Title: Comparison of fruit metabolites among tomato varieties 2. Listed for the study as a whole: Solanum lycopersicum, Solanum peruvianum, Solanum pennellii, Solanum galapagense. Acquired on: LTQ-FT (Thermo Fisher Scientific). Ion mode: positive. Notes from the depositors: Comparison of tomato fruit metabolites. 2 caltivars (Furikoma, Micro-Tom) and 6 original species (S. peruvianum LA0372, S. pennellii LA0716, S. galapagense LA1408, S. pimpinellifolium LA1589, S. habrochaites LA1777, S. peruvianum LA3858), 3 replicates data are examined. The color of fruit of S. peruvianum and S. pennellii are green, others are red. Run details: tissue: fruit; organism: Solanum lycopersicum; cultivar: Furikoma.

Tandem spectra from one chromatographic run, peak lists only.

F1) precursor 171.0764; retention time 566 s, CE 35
72.107, 41; 82.933, 6; 98.969, 4; 100.045, 4; 109.132, 22; 110.948, 9; 111.942, 10; 112.964, 6; 125.055, 5; 127.025, 6; 135.102, 17; 153.178, 100; 154.049, 5; 162.058, 10

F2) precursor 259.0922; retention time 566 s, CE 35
130.056, 100

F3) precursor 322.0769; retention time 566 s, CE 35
130.138, 100; 176.076, 13; 193.081, 22; 276.080, 2; 285.978, 3; 304.107, 5

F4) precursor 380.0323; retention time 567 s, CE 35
311.970, 100

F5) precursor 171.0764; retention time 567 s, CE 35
69.091, 2; 72.003, 83; 97.035, 5; 99.103, 11; 111.106, 24; 117.145, 5; 126.113, 7; 127.137, 31; 129.095, 28; 150.174, 14; 153.142, 100; 154.004, 10; 156.044, 5

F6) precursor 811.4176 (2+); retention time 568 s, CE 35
666.248, 13; 679.929, 16; 680.544, 45; 723.133, 14; 728.100, 7; 736.761, 100; 737.458, 35; 788.551, 22; 794.062, 7; 1066.523, 8; 1164.482, 9; 1165.500, 17; 1166.556, 5; 1222.578, 8

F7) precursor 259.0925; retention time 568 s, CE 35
84.113, 2; 130.086, 100

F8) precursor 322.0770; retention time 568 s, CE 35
130.063, 100; 176.049, 10; 193.137, 13; 304.092, 5

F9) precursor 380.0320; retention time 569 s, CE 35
311.965, 100

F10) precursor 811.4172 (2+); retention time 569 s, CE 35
666.418, 16; 680.245, 50; 680.973, 17; 722.763, 13; 728.136, 7; 736.748, 100; 737.483, 32; 788.318, 17; 788.926, 8; 793.660, 16; 1066.489, 7; 1164.512, 9; 1165.537, 21; 1222.474, 7

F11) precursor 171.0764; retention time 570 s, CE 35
56.970, 3; 69.094, 3; 83.090, 7; 97.015, 4; 98.972, 6; 113.033, 7; 127.145, 3; 129.139, 11; 130.045, 5; 143.168, 17; 149.924, 12; 153.085, 100; 154.128, 19; 157.110, 10

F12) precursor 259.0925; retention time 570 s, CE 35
130.076, 100

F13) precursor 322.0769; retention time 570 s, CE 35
130.132, 100; 176.090, 12; 193.172, 21; 275.888, 2; 304.097, 7

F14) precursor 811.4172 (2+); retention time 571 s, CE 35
666.352, 15; 680.385, 55; 722.940, 15; 728.520, 6; 736.891, 100; 737.912, 6; 788.501, 18; 793.589, 8; 1065.370, 4; 1066.609, 7; 1164.433, 7; 1165.509, 18; 1166.491, 5; 1222.548, 7

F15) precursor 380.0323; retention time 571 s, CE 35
311.954, 100

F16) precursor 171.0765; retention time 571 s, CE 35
89.053, 100; 153.145, 19; 154.055, 3; 161.974, 3

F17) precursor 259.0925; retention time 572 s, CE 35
130.062, 100

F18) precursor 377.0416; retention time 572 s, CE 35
307.973, 29; 308.930, 100

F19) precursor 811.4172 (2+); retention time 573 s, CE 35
666.211, 10; 680.415, 44; 722.973, 12; 727.917, 6; 736.923, 100; 737.993, 4; 788.312, 19; 789.106, 5; 793.660, 8; 1066.500, 5; 1164.543, 5; 1165.568, 14; 1166.522, 5; 1222.619, 8

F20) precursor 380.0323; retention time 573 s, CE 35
311.953, 100

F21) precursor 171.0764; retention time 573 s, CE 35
72.976, 6; 79.063, 3; 83.033, 4; 86.114, 14; 90.942, 8; 99.050, 3; 109.148, 15; 113.067, 18; 125.163, 4; 126.898, 17; 138.965, 9; 143.015, 14; 153.146, 100; 154.100, 29

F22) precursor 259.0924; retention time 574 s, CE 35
130.065, 100

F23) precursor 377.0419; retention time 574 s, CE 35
308.017, 34; 308.973, 100

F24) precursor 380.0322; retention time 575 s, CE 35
311.919, 100

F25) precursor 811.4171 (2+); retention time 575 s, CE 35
666.515, 12; 679.874, 10; 680.533, 51; 722.728, 10; 736.799, 100; 737.482, 33; 788.366, 14; 789.075, 6; 793.727, 15; 802.100, 6; 1066.412, 8; 1164.590, 7; 1165.558, 19; 1222.510, 7

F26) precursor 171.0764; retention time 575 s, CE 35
89.097, 100; 125.126, 2; 139.164, 4; 143.013, 3

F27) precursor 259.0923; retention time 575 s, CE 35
130.069, 100

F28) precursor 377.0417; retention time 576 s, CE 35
307.960, 31; 309.050, 100

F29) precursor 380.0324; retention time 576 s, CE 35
311.934, 100

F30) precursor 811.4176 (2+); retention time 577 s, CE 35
666.359, 10; 680.216, 46; 680.978, 16; 722.744, 12; 736.759, 100; 737.506, 27; 788.487, 27; 793.635, 9; 1066.415, 7; 1164.526, 8; 1165.560, 18; 1166.451, 6; 1221.880, 7; 1222.647, 10

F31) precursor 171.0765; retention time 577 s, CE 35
89.096, 100; 99.106, 2; 109.122, 5; 111.061, 5; 127.164, 4; 129.135, 4; 153.108, 26

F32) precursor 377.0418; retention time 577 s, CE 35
307.962, 32; 308.967, 100

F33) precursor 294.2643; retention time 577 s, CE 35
173.104, 4; 249.026, 100; 276.055, 4

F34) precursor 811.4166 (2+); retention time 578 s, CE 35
665.905, 6; 666.524, 16; 680.215, 60; 680.894, 12; 722.798, 14; 736.733, 100; 737.422, 40; 788.558, 27; 794.053, 8; 1066.402, 8; 1164.590, 10; 1165.516, 22; 1166.480, 5; 1222.549, 10

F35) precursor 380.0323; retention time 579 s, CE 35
311.916, 100

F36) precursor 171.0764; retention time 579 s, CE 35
89.113, 100; 129.076, 3; 148.118, 2; 150.098, 6; 153.154, 22

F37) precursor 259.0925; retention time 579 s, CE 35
130.041, 100

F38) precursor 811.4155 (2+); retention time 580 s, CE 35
666.460, 9; 679.788, 8; 680.511, 41; 722.996, 15; 736.973, 100; 788.471, 16; 793.994, 6; 802.015, 3; 1066.480, 7; 1164.461, 6; 1165.462, 15; 1166.537, 4; 1221.666, 3; 1222.459, 6

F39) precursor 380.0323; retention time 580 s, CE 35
311.941, 100

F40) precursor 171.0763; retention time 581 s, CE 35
73.076, 2; 75.038, 2; 87.046, 4; 93.117, 2; 97.047, 5; 99.064, 9; 99.999, 8; 111.063, 5; 125.145, 6; 125.996, 11; 135.123, 10; 138.918, 11; 153.182, 100; 154.139, 2

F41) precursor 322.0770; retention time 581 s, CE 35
130.084, 100; 176.145, 15; 193.125, 22; 276.136, 5; 303.948, 5

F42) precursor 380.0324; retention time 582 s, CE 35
311.946, 100

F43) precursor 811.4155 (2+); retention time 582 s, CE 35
666.386, 12; 679.925, 15; 680.573, 43; 722.986, 18; 728.081, 5; 736.919, 100; 788.336, 14; 788.945, 7; 793.566, 7; 1065.511, 5; 1164.501, 5; 1165.535, 16; 1166.531, 5; 1222.579, 6

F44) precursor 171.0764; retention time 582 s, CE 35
89.123, 100; 100.961, 2; 113.112, 2; 129.066, 3; 135.140, 3; 142.973, 3; 150.045, 6; 153.114, 23; 154.023, 2; 156.130, 3

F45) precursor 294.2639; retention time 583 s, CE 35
173.108, 2; 249.040, 100; 276.021, 4; 277.022, 2

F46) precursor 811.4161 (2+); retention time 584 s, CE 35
665.890, 4; 666.533, 10; 680.278, 37; 681.082, 12; 723.072, 11; 736.926, 100; 737.930, 4; 788.476, 17; 793.813, 9; 1066.447, 5; 1164.501, 7; 1165.506, 12; 1166.488, 4; 1222.469, 6

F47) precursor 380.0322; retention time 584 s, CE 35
311.981, 100

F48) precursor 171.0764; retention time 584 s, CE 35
72.049, 13; 89.070, 100; 109.146, 5; 111.091, 6; 129.151, 8; 139.046, 4; 143.154, 5; 153.195, 10; 156.204, 3

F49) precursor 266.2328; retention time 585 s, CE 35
119.153, 3; 166.115, 5; 167.068, 4; 174.107, 3; 195.203, 3; 200.902, 3; 202.021, 46; 203.063, 5; 220.056, 7; 224.956, 8; 238.020, 100; 239.020, 4; 248.109, 7; 249.145, 10

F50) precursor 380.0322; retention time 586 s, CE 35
311.926, 100

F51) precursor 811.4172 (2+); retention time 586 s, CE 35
666.154, 11; 679.861, 8; 680.557, 43; 722.855, 9; 736.959, 100; 737.992, 4; 788.510, 21; 793.549, 6; 1065.494, 4; 1066.483, 8; 1164.497, 7; 1165.593, 14; 1166.544, 5; 1222.483, 6

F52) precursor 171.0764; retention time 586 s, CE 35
89.065, 100; 113.135, 2; 153.062, 16

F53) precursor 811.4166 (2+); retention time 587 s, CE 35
666.183, 12; 680.178, 45; 680.959, 18; 722.740, 12; 723.449, 6; 736.740, 100; 737.457, 29; 788.475, 22; 793.616, 10; 1066.432, 8; 1164.554, 9; 1165.530, 18; 1166.531, 7; 1222.525, 7

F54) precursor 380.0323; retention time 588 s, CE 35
311.967, 100

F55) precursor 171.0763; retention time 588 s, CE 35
70.005, 3; 75.068, 6; 97.102, 4; 97.959, 3; 107.053, 7; 113.140, 7; 114.911, 12; 123.989, 4; 125.038, 21; 135.176, 7; 139.026, 14; 143.120, 28; 144.908, 7; 153.125, 100

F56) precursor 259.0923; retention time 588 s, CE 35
130.023, 100; 241.118, 2

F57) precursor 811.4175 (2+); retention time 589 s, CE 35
665.805, 4; 666.588, 11; 679.985, 19; 680.593, 31; 722.982, 15; 736.940, 100; 737.921, 6; 788.514, 18; 793.647, 8; 1065.579, 5; 1066.578, 6; 1164.485, 6; 1165.521, 15; 1222.531, 5

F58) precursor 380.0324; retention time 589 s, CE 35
311.933, 100

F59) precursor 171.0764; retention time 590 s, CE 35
72.079, 10; 89.097, 100; 109.137, 6; 138.953, 3; 143.048, 4; 150.086, 3; 153.148, 16; 154.079, 4

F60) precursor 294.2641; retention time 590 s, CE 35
173.163, 3; 249.077, 100; 276.081, 4

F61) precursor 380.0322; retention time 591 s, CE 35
311.926, 100

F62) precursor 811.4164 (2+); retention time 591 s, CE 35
666.492, 15; 680.208, 57; 680.990, 14; 722.809, 16; 728.070, 6; 736.739, 100; 737.461, 34; 788.471, 27; 793.589, 11; 1066.502, 9; 1164.548, 9; 1165.570, 20; 1166.533, 7; 1222.515, 9

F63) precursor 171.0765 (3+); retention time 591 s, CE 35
72.064, 8; 72.964, 3; 89.122, 100; 99.118, 4; 125.154, 2; 127.140, 3; 129.210, 2; 135.228, 3; 139.140, 2; 143.031, 6; 150.484, 7; 153.130, 13; 159.153, 2

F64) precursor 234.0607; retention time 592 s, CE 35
118.959, 6; 146.112, 5; 160.037, 10; 161.209, 9; 164.205, 7; 175.192, 5; 188.167, 51; 190.078, 24; 192.923, 100; 198.247, 9; 206.160, 28; 210.769, 8; 216.004, 63; 224.825, 14

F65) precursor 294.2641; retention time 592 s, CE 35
173.056, 2; 249.065, 100; 276.081, 4

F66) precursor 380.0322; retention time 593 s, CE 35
311.971, 100

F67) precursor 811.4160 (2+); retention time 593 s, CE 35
666.428, 16; 679.833, 11; 680.465, 51; 722.963, 23; 728.046, 6; 736.793, 100; 737.471, 44; 788.497, 25; 794.020, 6; 1066.460, 11; 1164.682, 10; 1165.564, 21; 1166.502, 8; 1222.536, 10

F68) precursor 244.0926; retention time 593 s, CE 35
112.069, 100

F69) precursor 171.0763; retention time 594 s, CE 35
67.099, 20; 72.084, 100; 72.898, 4; 108.925, 28; 115.123, 3; 125.071, 21; 135.074, 13; 141.115, 17; 143.099, 47; 150.156, 22

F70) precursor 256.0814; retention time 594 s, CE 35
124.061, 100

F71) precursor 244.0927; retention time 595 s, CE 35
112.096, 100

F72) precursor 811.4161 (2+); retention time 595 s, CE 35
666.421, 13; 680.255, 50; 681.020, 16; 722.802, 14; 723.484, 7; 736.755, 100; 737.482, 37; 788.579, 27; 794.148, 8; 1066.477, 9; 1164.483, 8; 1165.505, 19; 1166.431, 5; 1222.515, 9

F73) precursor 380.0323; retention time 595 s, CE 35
311.917, 100

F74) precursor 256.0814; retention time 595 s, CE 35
124.041, 100

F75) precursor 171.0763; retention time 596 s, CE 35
72.063, 100; 73.101, 24; 78.946, 6; 81.093, 3; 111.030, 10; 112.987, 5; 115.118, 2; 125.070, 17; 130.095, 38; 139.136, 16; 153.037, 87; 155.191, 14; 159.007, 44

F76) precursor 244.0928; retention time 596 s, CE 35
112.091, 100

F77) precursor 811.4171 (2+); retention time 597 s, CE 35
666.564, 12; 680.230, 56; 681.021, 15; 722.744, 12; 736.760, 100; 737.437, 30; 788.299, 18; 789.042, 7; 793.251, 7; 794.033, 8; 1066.436, 8; 1164.486, 9; 1165.502, 19; 1222.515, 7

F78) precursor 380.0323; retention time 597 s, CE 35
311.936, 100

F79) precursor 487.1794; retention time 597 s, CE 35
244.015, 100

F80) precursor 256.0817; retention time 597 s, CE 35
124.030, 100

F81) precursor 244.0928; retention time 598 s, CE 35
112.059, 100

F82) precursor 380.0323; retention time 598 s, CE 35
311.943, 100

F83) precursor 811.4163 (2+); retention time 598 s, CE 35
666.153, 12; 680.207, 54; 680.912, 22; 722.752, 11; 723.536, 5; 736.783, 100; 737.486, 43; 788.480, 25; 794.047, 10; 1066.404, 9; 1164.510, 9; 1165.504, 22; 1166.564, 6; 1222.518, 9

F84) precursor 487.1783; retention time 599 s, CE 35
244.047, 100

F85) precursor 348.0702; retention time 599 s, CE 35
119.107, 4; 136.040, 100

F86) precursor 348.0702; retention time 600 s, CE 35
119.116, 5; 136.108, 100

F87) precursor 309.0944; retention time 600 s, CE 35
144.063, 3; 145.151, 3; 161.984, 26; 163.079, 26; 179.055, 83; 180.076, 100; 233.056, 6; 234.060, 23; 291.191, 10; 292.113, 4

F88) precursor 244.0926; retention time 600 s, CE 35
112.129, 100; 201.948, 4; 226.005, 3; 227.121, 3

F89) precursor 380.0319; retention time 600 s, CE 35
311.933, 100

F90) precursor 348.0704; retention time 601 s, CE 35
119.098, 5; 136.087, 100

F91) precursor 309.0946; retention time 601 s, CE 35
144.060, 3; 145.095, 4; 162.005, 24; 163.045, 29; 179.061, 90; 180.040, 100; 233.043, 7; 234.074, 26; 291.085, 11
